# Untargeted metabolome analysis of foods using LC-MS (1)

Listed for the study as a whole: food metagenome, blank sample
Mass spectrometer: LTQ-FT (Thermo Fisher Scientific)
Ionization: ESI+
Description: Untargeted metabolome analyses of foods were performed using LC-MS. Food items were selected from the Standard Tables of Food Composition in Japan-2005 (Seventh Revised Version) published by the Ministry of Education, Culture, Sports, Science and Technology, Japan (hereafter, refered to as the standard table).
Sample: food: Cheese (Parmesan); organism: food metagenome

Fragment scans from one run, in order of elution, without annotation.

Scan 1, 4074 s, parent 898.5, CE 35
over 60% at m/z 810.6 831.0 835.2 869.5 883.1.
25 to 60% at m/z 770.3 811.5 818.9 831.7 862.4 874.7 881.0.

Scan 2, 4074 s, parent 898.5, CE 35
over 60% at m/z 810.6 811.7 883.2.
25 to 60% at m/z 769.0 831.2 834.9 859.9 862.3 865.0 869.1 870.0 870.7 874.7 876.5 880.7 881.4.

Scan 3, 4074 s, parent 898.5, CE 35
over 60% at m/z 810.6 874.6 881.3 883.0.
25 to 60% at m/z 752.5 811.5 830.7 846.0 848.9 862.2 864.2 869.4 876.9 878.7 885.2 886.7.

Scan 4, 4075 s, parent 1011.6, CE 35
over 60% at m/z 898.6 899.6.
5 to 25% at m/z 853.6.
up to 5% at m/z 495.4 594.5 751.6 752.6 852.7 880.6 881.6 900.5 994.7.

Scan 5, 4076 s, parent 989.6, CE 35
over 60% at m/z 861.4 890.9 972.4.
25 to 60% at m/z 572.4 834.7 848.3 859.3 862.3 937.7 965.6 968.1 970.6.
5 to 25% at m/z 376.9 473.0 474.3 512.2 513.5 605.3 655.4 681.4 801.9 858.3 885.9 896.8 953.9 967.5 973.2 979.1.

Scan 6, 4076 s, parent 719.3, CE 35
over 60% at m/z 706.4 707.5 709.3.
25 to 60% at m/z 704.8 708.6.
5 to 25% at m/z 405.8 631.8 643.9 660.0 676.1 683.7 693.0 694.1 695.0 696.1 696.9 700.0 702.3 703.2 705.5.

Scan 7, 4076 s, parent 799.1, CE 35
over 60% at m/z 779.4 781.2 783.2.
25 to 60% at m/z 405.9 713.7 736.8 739.0 739.8 745.3 763.4 766.8 774.7 777.5 785.2 788.3.
5 to 25% at m/z 550.5 610.3 643.7 667.6 743.0 748.3 769.6 776.1 780.4 782.0 784.0 786.8 789.0.

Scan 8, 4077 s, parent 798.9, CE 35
over 60% at m/z 782.2.
25 to 60% at m/z 588.3 606.8 667.6 693.5 739.3 745.6 746.5 760.2 763.6 767.2 768.5 771.3 775.4 778.5 781.3 783.8 788.4.
5 to 25% at m/z 406.0 599.5 639.8 663.7 688.2 713.3 734.3 750.0 762.2 785.3.

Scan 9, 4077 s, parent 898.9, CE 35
over 60% at m/z 810.6.
25 to 60% at m/z 806.6 811.6 818.8 830.9 835.2 837.6 845.6 863.2 869.2 874.6 877.9 881.2 882.7.

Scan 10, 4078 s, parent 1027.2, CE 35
over 60% at m/z 914.7 1008.8.
25 to 60% at m/z 810.6 923.4 960.6 968.0 971.7 985.3 989.7 994.5 1001.3 1004.5 1006.3 1007.0.
5 to 25% at m/z 811.6 857.7 868.6 886.4 914.1 917.4 924.3 930.5 945.5 947.4 973.8 991.7 993.2 1011.4.

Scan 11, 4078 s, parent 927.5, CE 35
over 60% at m/z 880.4.
25 to 60% at m/z 790.3 810.6 818.9 903.1 908.5.
5 to 25% at m/z 737.6 778.0 799.3 805.1 807.3 811.6 841.6 847.9 863.3 871.6 874.3 881.1 881.8 882.7 890.1 893.0 900.0 905.9 909.3 910.9 911.8 913.5.

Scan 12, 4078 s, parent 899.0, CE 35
over 60% at m/z 810.6 862.0 881.1.
25 to 60% at m/z 866.9 874.5 876.2.
5 to 25% at m/z 760.4 766.7 770.3 811.6 864.8 881.9 884.2.

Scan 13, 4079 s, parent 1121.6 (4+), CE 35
over 60% at m/z 1996.9.
25 to 60% at m/z 1919.4 1933.2 1937.4 1947.5 1981.0 1984.8 1986.3 1992.9.
5 to 25% at m/z 1074.1 1105.2 1248.0 1286.8 1302.0 1310.2 1348.3 1360.4 1420.2 1909.5 1924.7 1928.8 1949.1 1955.3 1965.3 1968.9 1979.0 1985.5 1990.8.

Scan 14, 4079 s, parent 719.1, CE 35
over 60% at m/z 707.5 709.4.
25 to 60% at m/z 704.8 705.8.
5 to 25% at m/z 405.9 657.8 668.0 685.7 687.7 692.9 694.9 698.7 702.9 704.2 706.5 708.7.

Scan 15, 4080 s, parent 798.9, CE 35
over 60% at m/z 747.1 774.9 779.9 782.7 783.7 785.7 788.6.
25 to 60% at m/z 588.1.

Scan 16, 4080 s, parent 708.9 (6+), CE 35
over 60% at m/z 781.5 795.7 976.6 1961.5 1991.5.
25 to 60% at m/z 686.9 692.2 764.3 776.3 780.8 794.9 798.2 801.4 802.1 1001.5 1989.7 1995.2 1997.8 2000.0.
5 to 25% at m/z 665.5 674.6 693.1 761.5 782.2 796.5 809.1 977.5 1975.0.

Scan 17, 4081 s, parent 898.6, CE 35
over 60% at m/z 810.5 874.4 882.8.
25 to 60% at m/z 751.5 806.7 811.7 835.5 857.9 864.7 871.5 881.0.
5 to 25% at m/z 748.5 752.5 761.8 784.9 793.4 814.6 815.6 821.7 830.6 831.7 859.5 862.6 863.6 869.1 870.1 872.3 887.8.

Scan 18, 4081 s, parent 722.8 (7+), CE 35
over 60% at m/z 812.5.
25 to 60% at m/z 781.2 798.1 803.7 1953.4 1979.9 1997.0.
5 to 25% at m/z 691.3 691.9 696.5 708.9 712.8 743.1 764.1 786.1 794.7 801.9 809.4 830.3 905.5 942.8 962.3 1873.4 1942.5 1956.4 1958.9 1992.5 1994.4.

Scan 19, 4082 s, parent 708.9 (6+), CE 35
over 60% at m/z 781.5 795.7 1939.4 1987.9.
25 to 60% at m/z 692.1 761.6 786.8 798.1 801.2 802.1 952.0 976.5 1001.2 1989.0 1989.6.
5 to 25% at m/z 676.8 747.5 764.1 776.2 778.1 785.0 794.9 796.7 827.6 940.4 1001.9 1936.1 1981.0.

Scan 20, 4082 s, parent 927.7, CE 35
over 60% at m/z 818.7 880.7 908.6.
25 to 60% at m/z 735.3 790.1 810.5 819.6 848.0 857.5 860.4 880.0 882.6 890.0 893.5 898.7 899.9 903.2 909.5 913.9.
5 to 25% at m/z 779.1 788.3 839.4 856.3 883.8 888.8 892.7 907.2 911.6.

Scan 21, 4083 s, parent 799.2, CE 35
over 60% at m/z 406.1 745.9 779.3 782.0 784.9 788.0.
25 to 60% at m/z 742.0 765.4 781.3 783.5 785.9.

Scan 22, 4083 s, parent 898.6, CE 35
over 60% at m/z 810.6 864.4 874.5 882.7.
25 to 60% at m/z 830.9 834.1 835.2 869.2 871.3 876.1 878.4 881.1 883.4.
5 to 25% at m/z 770.6 793.7 843.2 868.6 885.2 887.4.

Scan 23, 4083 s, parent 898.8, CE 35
over 60% at m/z 810.6 869.6 874.8.
25 to 60% at m/z 733.1 767.1 768.9 788.5 805.7 830.6 835.6 840.0 845.7 865.1 881.3.

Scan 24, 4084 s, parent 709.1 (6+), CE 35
over 60% at m/z 1985.7.
25 to 60% at m/z 781.4 1001.3 1997.8.
5 to 25% at m/z 674.6 677.2 692.5 699.1 756.2 761.9 764.2 795.4 796.0 796.9 798.7 801.4 802.1 821.7 891.1 951.8 976.8 1898.5 1929.1 1959.7 1976.5 1979.5 1988.1 1995.1.

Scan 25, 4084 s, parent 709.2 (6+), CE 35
over 60% at m/z 781.7 795.8 801.7 1923.3 1974.7.
25 to 60% at m/z 691.9 764.2 786.7 798.5 976.6 1962.0 1976.8 1999.4.
5 to 25% at m/z 683.9 692.8 748.1 753.2 772.5 776.2 789.6 794.7 920.4 951.7 952.4 1001.3 1002.1 1966.6 1978.6.

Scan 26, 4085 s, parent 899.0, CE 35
over 60% at m/z 810.6.
25 to 60% at m/z 405.9 789.9 812.0 830.8 849.0 859.5 864.9 874.7 883.0.
5 to 25% at m/z 678.7 681.3 696.5 725.6 754.4 768.5 769.6 786.0 807.4 820.0 821.0 831.4 835.6 840.3 862.5 866.1 881.9 884.9.

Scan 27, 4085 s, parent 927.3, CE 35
over 60% at m/z 880.2 903.1 908.8 915.2.
25 to 60% at m/z 810.6 811.6 818.9 820.7 847.9 860.2 874.4 883.0 889.0 891.4 899.0 909.9 910.8 912.0.
5 to 25% at m/z 746.7 776.4 777.5 790.5 826.8 830.1 846.0 900.9 913.8 916.2.

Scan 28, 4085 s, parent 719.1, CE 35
over 60% at m/z 707.2 709.2.
5 to 25% at m/z 405.9 526.8 550.4 643.7 649.6 671.9 675.6 686.8 693.0 694.6 700.6 701.4 705.4 708.1 710.1.

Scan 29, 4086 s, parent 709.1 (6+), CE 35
over 60% at m/z 795.8.
25 to 60% at m/z 692.6 761.8 776.1 781.3 794.7 798.5 801.5 976.5 1001.3 1997.7.
5 to 25% at m/z 679.1 682.0 686.7 690.1 756.3 764.4 778.3 782.0 783.9 786.5 787.3 797.4 828.1 881.8 882.5 977.2 1977.5.

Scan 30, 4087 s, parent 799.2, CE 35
over 60% at m/z 785.3.
25 to 60% at m/z 766.0 781.3 786.8.
5 to 25% at m/z 406.4 713.7 759.2 764.4 766.8 773.9 782.9.

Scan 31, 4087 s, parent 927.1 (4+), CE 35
over 60% at m/z 880.5 964.3 1027.1 1027.8 1970.4 1992.2 1999.9.
25 to 60% at m/z 818.9 840.0 881.7 908.7 915.1 996.0 1007.9 1017.8 1041.3 1073.3 1101.6 1102.4 1173.3 1211.0 1327.3 1998.7.
5 to 25% at m/z 790.3 879.9 989.3 1961.4 1989.8.

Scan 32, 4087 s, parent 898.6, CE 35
over 60% at m/z 874.8 881.0.
25 to 60% at m/z 713.7 739.6 810.7 831.6 857.6 862.8 868.6 878.1 882.9.
5 to 25% at m/z 759.5 876.3.

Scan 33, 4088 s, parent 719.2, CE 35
over 60% at m/z 707.3 709.1.
5 to 25% at m/z 406.0 550.3 653.0 657.3 681.7 688.1 691.9 693.9 694.9 698.4 703.3 704.5 705.7 708.1 710.2.

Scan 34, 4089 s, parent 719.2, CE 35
over 60% at m/z 707.2 709.4.
25 to 60% at m/z 692.8 696.6 707.9.
5 to 25% at m/z 405.8 550.6 675.9 682.3 694.8 703.7 705.4.

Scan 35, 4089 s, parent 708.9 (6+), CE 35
over 60% at m/z 795.5 802.1.
25 to 60% at m/z 677.1 692.2 781.7 798.4 976.5 1001.4 1947.6.
5 to 25% at m/z 682.6 686.9 747.6 761.9 764.5 776.5 781.1 799.2 801.0 804.5 827.8 828.5 951.7 952.4 1957.5 1965.0 1965.7 1969.8 1976.6.

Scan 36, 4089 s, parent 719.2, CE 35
over 60% at m/z 707.4 709.1.
5 to 25% at m/z 406.1 550.5 694.7 696.6 702.2 704.0 705.7 706.6 709.9.

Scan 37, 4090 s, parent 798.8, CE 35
over 60% at m/z 405.9 764.8 768.5 771.4 783.6.
25 to 60% at m/z 713.6 739.3 788.4.

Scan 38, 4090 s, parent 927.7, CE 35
over 60% at m/z 818.8 880.2 908.4 909.1.
25 to 60% at m/z 810.4 811.4 839.4 880.8 890.1 892.5 902.4.
5 to 25% at m/z 736.9 739.6 790.2 790.9 802.9 807.6 858.9 860.1 870.0 874.0 882.0 882.8 884.0 885.9 891.1 901.2 915.2.

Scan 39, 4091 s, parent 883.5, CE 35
over 60% at m/z 523.2 768.3 770.2 810.5 862.9 870.7.
25 to 60% at m/z 360.2 406.0 524.1 760.2 803.3 811.5 821.4 832.7 841.0 843.3 846.8 854.2 856.0 858.3 859.6 860.6 864.0 866.6.
5 to 25% at m/z 788.7 812.7 814.2 865.1.

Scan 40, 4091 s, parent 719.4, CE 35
over 60% at m/z 707.4.
25 to 60% at m/z 709.2.
5 to 25% at m/z 405.9 665.3 677.6 682.4 692.7 693.8 697.6 702.6 704.4 705.7 706.3 708.4 710.4.

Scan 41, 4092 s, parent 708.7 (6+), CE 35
over 60% at m/z 1996.3.
5 to 25% at m/z 667.7 686.8 690.3 692.6 749.9 761.8 772.4 776.2 781.5 786.9 795.5 798.4 801.6 817.4 908.2 952.0 976.5 977.2 1908.4 1937.6 1957.6 1969.7 1970.4 1971.6 1980.1 1991.0 1999.5.

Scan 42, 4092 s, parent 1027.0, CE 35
over 60% at m/z 1008.9.
25 to 60% at m/z 810.5 985.4 1001.4.
5 to 25% at m/z 722.7 739.7 811.5 820.7 830.3 865.5 871.1 914.3 936.6 939.6 945.2 946.0 959.5 962.5 981.9 983.7 988.1 996.4 1002.2 1003.6 1004.7 1006.5 1011.7 1012.3.

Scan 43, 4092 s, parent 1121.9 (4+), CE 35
over 60% at m/z 1998.5.
25 to 60% at m/z 1949.9 1953.1 1971.7.
5 to 25% at m/z 1008.5 1092.6 1152.0 1196.0 1248.0 1348.5 1448.0 1885.4 1914.1 1933.0 1950.7 1982.7 1989.1.
up to 5% at m/z 722.9 1063.9 1273.2 1301.8 1310.6 1461.1 1851.8 1895.6 1949.1 1980.5 1995.7.

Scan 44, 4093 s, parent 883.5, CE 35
over 60% at m/z 360.3 768.4.
25 to 60% at m/z 523.3 810.6 811.5 850.4 856.1 857.0 858.2 859.3 862.4 866.8 874.3.
5 to 25% at m/z 408.4 524.1 698.8 740.4 786.3 792.4 806.0 821.1 832.9 843.6 848.3 854.2 863.3 868.6 872.7.

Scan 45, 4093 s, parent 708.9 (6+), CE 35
over 60% at m/z 1981.2.
5 to 25% at m/z 692.1 781.1 781.9 795.8 801.9 951.9 1001.5 1955.8 1961.0 1970.0 1990.7.
up to 5% at m/z 663.0 668.6 690.9 725.9 761.8 772.3 783.9 785.2 828.1 915.9 976.5 1879.7 1888.4 1934.1 1949.7 1971.1.

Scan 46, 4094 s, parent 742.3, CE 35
over 60% at m/z 731.4 732.8.
25 to 60% at m/z 679.2 708.2 710.2 721.5 723.8 726.8 730.0.
5 to 25% at m/z 406.2 579.5 583.6 644.0 662.0 667.4 668.7 689.9 692.6 706.2 711.7 713.0 715.5 716.7 718.6 719.2 720.3 722.1 728.3.

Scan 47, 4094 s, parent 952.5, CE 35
over 60% at m/z 489.2 708.2 929.5.
25 to 60% at m/z 910.7 912.0 925.2 941.4.
5 to 25% at m/z 329.1 464.1 560.6 561.5 679.9 680.6 765.2 795.6 815.9 823.6 836.0 871.5 876.7 906.3 907.6 914.5 920.5 922.9 933.4 934.6 939.1.

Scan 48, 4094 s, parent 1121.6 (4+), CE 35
over 60% at m/z 1997.4 1998.2.
25 to 60% at m/z 1247.8 1883.7 1943.1 1973.6 1979.5 1981.1 1991.9 1996.5.
5 to 25% at m/z 830.4 990.0 994.1 1008.7 1069.0 1194.3 1195.9 1307.7 1348.1 1418.4 1847.6 1920.6 1928.1 1932.7 1948.1 1953.3 1969.6 1974.8.

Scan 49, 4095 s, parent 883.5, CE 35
over 60% at m/z 523.3 768.2 862.9.
25 to 60% at m/z 360.2 524.2 810.5.
5 to 25% at m/z 550.3 621.1 688.1 739.8 740.4 744.8 762.7 811.5 829.6 836.9 838.2 844.7 845.8 850.0 855.5 856.2 858.5 859.6 860.2 863.8 866.6 872.6.

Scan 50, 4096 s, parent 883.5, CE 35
over 60% at m/z 769.3.
25 to 60% at m/z 360.2 361.2 523.4 524.4 741.4 768.0 854.9 857.8.
5 to 25% at m/z 406.0 409.5 525.2 554.7 622.2 671.7 800.5 816.1 818.5 827.8 840.2 855.7 858.9 859.6 863.4 866.5 870.5 875.1 877.0.

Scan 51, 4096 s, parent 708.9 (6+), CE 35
over 60% at m/z 795.6 1926.3 1991.1.
25 to 60% at m/z 674.7 684.0 692.2 749.7 761.5 781.3 786.8 798.6 801.3 802.0 976.6 1869.9 1980.0.
5 to 25% at m/z 677.0 686.5 762.2 764.2 789.5 793.4 797.7 828.3 882.9 952.0 1001.4 1946.7.
